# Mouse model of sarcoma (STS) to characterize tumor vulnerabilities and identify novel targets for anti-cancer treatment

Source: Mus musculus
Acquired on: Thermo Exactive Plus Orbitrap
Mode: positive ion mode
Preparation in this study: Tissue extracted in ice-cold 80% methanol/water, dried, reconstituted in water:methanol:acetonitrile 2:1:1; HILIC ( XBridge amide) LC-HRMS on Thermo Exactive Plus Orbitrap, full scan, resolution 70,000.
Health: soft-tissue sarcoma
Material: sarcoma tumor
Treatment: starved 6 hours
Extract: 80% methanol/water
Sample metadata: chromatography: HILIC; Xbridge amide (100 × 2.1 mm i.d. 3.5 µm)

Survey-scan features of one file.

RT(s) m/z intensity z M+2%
303 186.185 2.3e4 - -
303 195.892 2.1e4 - -
303 81.617 2.0e4 - -
303 817.591 1.9e4 - -
303 239.149 1.9e4 - -
305 114.066 4.7e5 - -
305 218.078 8.8e4 - -
305 366.976 2.3e4 - -
306 158.165 5.2e4 - -
306 97.076 1.8e4 - -
308 195.149 3.7e4 - -
309 227.175 5.4e4 - -
309 206.067 2.6e4 - -
309 144.150 2.3e4 - -
310 197.165 2.2e5 1 -
310 84.508 1.4e5 - -
310 213.172 2.5e4 - -
313 88.076 4.0e5 - -
315 86.950 1.7e5 - -
315 759.599 8.4e4 - -
315 87.287 7.0e4 - -
315 89.730 3.3e4 - -
315 758.721 2.3e4 - -
315 84.619 2.0e4 - -
315 90.065 1.9e4 - -
316 468.441 1.2e5 1 -
316 821.589 9.5e4 - -
316 137.040 6.1e4 - -
316 221.170 3.7e4 2 -
316 300.947 3.7e4 - -
316 200.176 2.7e4 - -
316 158.097 2.4e4 - -
316 119.035 2.3e4 - -
316 251.126 2.2e4 - -
316 441.333 2.0e4 - -
317 88.076 4.3e5 - -
317 758.625 2.2e5 1 -
317 87.175 1.9e5 - -
317 169.134 6.5e4 - -
317 144.982 6.3e4 - -
317 185.077 4.4e4 - -
317 137.050 4.4e4 - -
317 296.145 3.0e4 - -
317 137.053 2.3e4 - -
319 114.066 4.3e5 - -
319 733.610 1.0e5 - -
319 156.150 8.6e4 - -
319 818.606 7.4e4 - -
319 137.051 6.4e4 - -
319 766.536 6.0e4 1 -
319 816.591 3.4e4 - -
319 87.173 3.1e4 - -
319 84.619 2.1e4 - -
319 270.085 1.9e4 - -
319 782.061 1.9e4 - -
320 792.588 2.9e5 1 -
320 820.584 1.9e5 - -
320 125.000 1.5e5 - -
320 84.508 1.5e5 - -
320 280.155 9.9e4 - -
320 774.543 7.8e4 1 -
320 189.641 7.6e4 - -
320 716.523 4.8e4 1 15
320 306.243 3.7e4 - -
320 189.892 3.3e4 - -
320 192.160 3.0e4 - -
320 81.289 2.7e4 - -
320 87.398 2.0e4 - -
321 111.092 4.6e5 - -
321 780.551 4.2e5 1 -
321 796.524 1.5e5 1 22
321 291.070 1.3e5 1 -
321 359.240 6.7e4 - -
321 366.975 4.0e4 - -
321 103.956 3.8e4 - -
321 769.558 3.5e4 - -
321 146.980 3.4e4 - -
321 846.540 2.8e4 - -
321 260.928 2.8e4 - -
321 244.954 2.5e4 - -
321 307.044 2.5e4 - -
321 448.979 2.4e4 - -
321 256.264 2.3e4 - -
321 433.004 2.1e4 - -
321 342.337 2.1e4 - -
321 559.150 2.1e4 - -
321 351.002 1.9e4 - -
321 183.186 1.9e4 - -
323 114.091 2.8e5 - -
323 138.043 1.4e5 - -
323 110.035 2.9e4 - -
323 119.035 2.2e4 - -
324 758.456 2.8e4 - -
324 84.619 1.9e4 - -
326 87.175 2.4e5 - -
326 433.781 2.6e4 - -
326 578.039 2.3e4 3 -
327 758.496 1.7e5 - -
327 89.842 9.4e4 - -
327 537.169 6.8e4 1 -
327 819.609 4.0e4 - -
327 87.398 2.2e4 - -
327 734.615 2.0e4 - -
328 81.289 2.7e4 - -
330 136.062 1.8e5 - -
330 144.150 3.2e4 - -
333 304.212 3.5e5 1 -
333 766.574 3.2e5 1 -
333 87.287 1.4e5 - -
333 141.139 1.1e5 - -
333 87.398 2.8e4 - -
333 225.196 1.8e4 - -
335 398.762 2.4e4 - -
337 114.091 2.6e5 - -
337 123.055 1.6e5 - -
337 759.664 2.6e4 - -
337 89.618 2.6e4 - -
337 770.058 2.5e4 - -
337 81.506 2.2e4 - -
338 152.057 1.1e5 - -
338 139.050 9.3e4 - -
338 268.152 2.1e4 - -
341 111.092 4.6e5 - -
341 759.600 5.1e4 - -
343 98.975 1.7e5 - -
343 87.287 1.3e5 - -
343 87.174 8.2e4 - -
343 724.527 8.0e4 - -
343 784.508 2.8e4 - -
343 146.118 2.5e4 - -
344 743.541 2.9e4 - -
344 126.066 2.7e4 - -
344 785.663 2.3e4 - -
347 142.035 1.8e5 - -
348 130.134 9.5e4 - -
348 742.538 6.0e4 - -
348 784.659 4.6e4 - -
348 266.139 4.0e4 - -
348 788.598 2.5e4 - -
348 89.618 2.2e4 - -
350 87.175 3.3e5 - -
350 114.091 2.6e5 - -
350 123.055 1.6e5 - -
350 87.287 1.4e5 - -
350 720.554 1.2e5 - -
350 784.644 4.4e4 1 -
350 822.598 4.4e4 - -
350 725.530 3.5e4 - -
350 87.398 2.7e4 - -
350 716.559 2.7e4 1 -
351 160.133 3.8e4 - -
351 822.539 2.5e4 - -
351 186.160 1.9e4 - -
353 114.066 4.3e5 - -
354 721.557 5.8e4 - -
356 114.091 2.9e5 - -
356 123.055 1.7e5 - -
356 750.543 9.5e4 1 -
356 138.055 3.3e4 - -
356 434.032 2.4e4 - -
357 142.134 2.2e5 1 -
357 747.573 1.9e5 1 -
357 769.592 7.1e4 - -
357 158.118 3.9e4 - -
357 776.558 2.2e4 - -
359 221.170 4.7e4 2 -
359 274.165 2.4e4 - -
360 162.128 2.8e4 - -
360 279.093 2.3e4 - -
363 92.733 2.4e4 - -
364 131.064 3.2e4 - -
364 784.508 2.0e4 - -
366 796.584 1.8e5 1 -
366 700.528 2.2e4 - -
370 136.062 4.1e5 - -
370 768.589 1.5e5 - -
370 823.604 2.3e4 - -
372 114.066 4.5e5 - -
372 746.570 4.2e5 - -
372 742.575 2.3e5 1 -
372 794.604 1.5e5 1 -
372 718.573 3.5e4 1 -
372 435.167 3.3e4 - -
372 437.303 2.4e4 - -
372 345.204 2.4e4 - -
372 143.129 2.2e4 - -
372 185.115 2.2e4 - -
378 92.844 2.9e4 - -
382 114.066 4.3e5 - -
382 429.240 1.1e5 - -
382 375.214 1.0e5 - -
382 221.163 7.4e4 - -
382 136.940 7.3e4 - -
382 84.509 5.4e4 - -
382 237.137 4.2e4 - -
382 413.266 3.6e4 - -
382 342.337 2.7e4 - -
382 96.922 2.7e4 - -
382 120.966 2.6e4 - -
382 120.076 2.4e4 - -
382 260.928 2.3e4 - -
384 120.075 3.5e4 - -
384 81.618 3.0e4 - -
384 84.620 2.9e4 - -
384 188.061 1.9e4 - -
387 772.585 4.0e5 1 -
387 811.604 4.0e5 1 5
387 792.553 3.9e5 1 16
387 74.096 2.0e5 - -
387 104.992 1.4e5 - -
387 244.154 1.4e5 - -
387 266.075 1.1e5 - -
387 744.589 1.0e5 1 -
387 487.179 8.8e4 1 -
387 92.733 7.5e4 - -
387 184.064 5.3e4 - -
387 342.073 5.0e4 - -
387 798.594 4.2e4 1 -
387 103.050 3.9e4 - -
387 770.602 3.5e4 1 -
387 90.066 2.2e4 - -
387 155.118 2.2e4 - -
387 235.093 2.1e4 - -
387 113.048 1.9e4 - -
388 114.091 3.2e5 - -
389 302.197 1.5e5 1 -
389 202.173 2.0e4 - -
389 814.536 1.9e4 - -
389 202.171 1.9e4 - -
391 146.060 3.0e5 1 -
391 84.509 1.3e5 - -
391 81.618 5.1e4 - -
391 84.620 4.8e4 - -
391 85.028 2.4e4 - -
392 165.051 1.8e5 - -
392 159.092 9.2e4 - -
392 120.076 5.6e4 - -
392 774.591 5.3e4 - -
392 170.060 3.7e4 - -
392 147.092 2.3e4 - -
392 189.068 1.9e4 - -
394 124.024 1.7e5 - -
394 284.973 1.3e5 - -
394 268.999 1.2e5 - -
394 144.081 8.3e4 - -
394 186.996 6.3e4 - -
394 132.081 6.2e4 - -
394 202.969 5.3e4 - -
394 300.947 4.8e4 - -
394 218.943 3.8e4 - -
394 366.976 3.2e4 - -
394 178.036 3.0e4 - -
394 430.244 2.6e4 - -
394 448.979 2.5e4 - -
394 156.042 2.5e4 - -
394 382.950 2.3e4 - -
394 351.002 2.3e4 - -
395 120.085 7.6e4 1 -
395 121.078 4.8e4 - -
395 205.087 4.2e4 - -
395 119.073 1.8e4 - -
396 149.060 1.6e5 1 -
396 91.054 1.0e5 - -
396 127.123 5.6e4 - -
396 102.046 2.1e4 - -
396 92.844 2.1e4 - -
396 795.568 2.0e4 - -
398 131.049 1.8e5 - -
398 118.065 1.5e5 1 -
398 209.056 1.4e5 - -
398 227.079 1.1e5 1 -
398 116.118 8.9e4 - -
398 256.097 7.7e4 1 -
398 93.070 4.5e4 - -
398 185.140 2.9e4 - -
398 768.552 2.7e4 - -
398 79.054 2.5e4 - -
399 245.077 3.1e5 1 -
399 257.074 1.4e5 1 -
399 107.049 8.1e4 - -
399 210.050 7.0e4 - -
399 155.045 5.8e4 - -
399 167.084 5.1e4 - -
399 94.065 2.9e4 - -
399 208.170 2.2e4 - -
400 124.024 3.2e5 - -
400 74.096 1.6e5 - -
400 166.080 8.8e4 - -
400 179.045 4.1e4 - -
400 195.063 1.9e4 - -
401 254.136 1.3e5 1 -
401 209.092 1.1e5 1 -
401 168.093 4.5e4 - -
401 173.081 3.7e4 - -
401 192.066 3.5e4 - -
401 737.579 3.4e4 - -
401 273.048 2.5e4 - -
403 165.051 3.9e5 - -
403 85.029 7.8e4 - -
403 233.152 7.2e4 - -
403 99.055 1.9e4 - -
403 105.070 1.8e4 - -
404 169.134 1.8e5 1 11
404 132.097 1.4e5 - -
404 856.582 1.1e5 1 18
404 132.106 9.3e4 - -
404 283.033 6.4e4 - -
404 248.078 5.6e4 - -
404 232.139 4.9e4 - -
404 264.055 3.3e4 - -
404 238.094 3.3e4 - -
405 88.076 4.6e5 - -
405 211.144 9.4e4 - -
405 274.274 4.6e4 - -
405 546.333 3.5e4 - -
406 298.097 1.4e5 1 -
406 286.115 1.1e5 - -
406 133.099 7.8e4 - -
406 314.092 5.2e4 - -
406 172.145 2.5e4 - -
406 227.151 2.1e4 - -
406 335.127 1.9e4 - -
406 231.074 1.9e4 - -
406 288.290 1.9e4 - -
406 532.437 1.9e4 - -
408 247.094 1.4e5 - -
408 101.107 1.1e5 - -
408 203.139 3.8e4 - -
408 798.541 3.7e4 - -
408 828.552 3.2e4 1 -
408 578.442 2.8e4 - -
408 288.076 2.6e4 - -
408 172.096 2.6e4 - -
408 162.998 2.2e4 - -
408 226.180 2.0e4 - -
408 465.318 1.9e4 - -
408 239.149 1.9e4 - -
409 114.128 2.5e5 1 -
409 140.038 1.2e5 - -
409 87.044 6.8e4 - -
409 100.076 6.2e4 - -
409 141.102 6.0e4 - -
409 359.104 4.1e4 - -
409 270.060 3.8e4 - -
409 87.093 3.5e4 - -
409 166.073 3.3e4 - -
409 160.108 2.6e4 - -
409 188.055 2.2e4 - -
409 112.059 1.9e4 - -
410 175.072 2.3e4 - -
410 227.087 1.8e4 - -
412 152.057 2.7e5 1 -
412 284.099 2.3e5 1 -
412 306.081 1.8e5 1 -
412 102.103 9.3e4 - -
412 322.055 7.9e4 - -
412 546.489 4.6e4 1 -
412 200.086 3.2e4 - -
412 199.064 2.0e4 - -
413 150.113 4.4e5 - -
413 111.055 2.2e5 - -
413 124.087 1.6e5 - -
413 175.058 1.2e5 - -
413 302.197 9.7e4 1 -
413 129.066 2.3e4 - -
413 221.046 1.9e4 - -
413 205.119 1.9e4 - -
416 130.086 4.3e5 1 4
416 202.119 1.0e5 1 -
416 183.113 3.9e4 - -
416 176.023 2.7e4 - -
416 132.111 2.0e4 - -
417 116.118 4.4e4 - -
417 204.087 4.2e4 - -
417 152.071 2.2e4 - -
417 161.046 1.9e4 - -
418 176.066 1.5e5 - -
418 244.079 1.3e5 - -
418 135.044 3.8e4 - -
418 342.170 3.1e4 - -
418 319.154 3.0e4 - -
418 205.048 2.8e4 - -
418 432.238 2.8e4 - -
418 200.128 2.8e4 - -
418 260.053 2.6e4 - -
418 303.177 2.5e4 - -
418 359.125 2.4e4 - -
418 144.066 2.3e4 - -
418 162.076 2.3e4 - -
418 213.109 2.0e4 - -
420 83.086 4.7e5 1 -
420 159.028 2.9e5 1 -
420 84.081 2.2e5 - -
420 214.093 1.5e5 - -
420 232.103 1.0e5 - -
420 236.149 9.2e4 - -
420 229.086 6.5e4 - -
420 236.125 5.8e4 - -
420 248.081 5.7e4 - -
420 111.067 5.4e4 - -
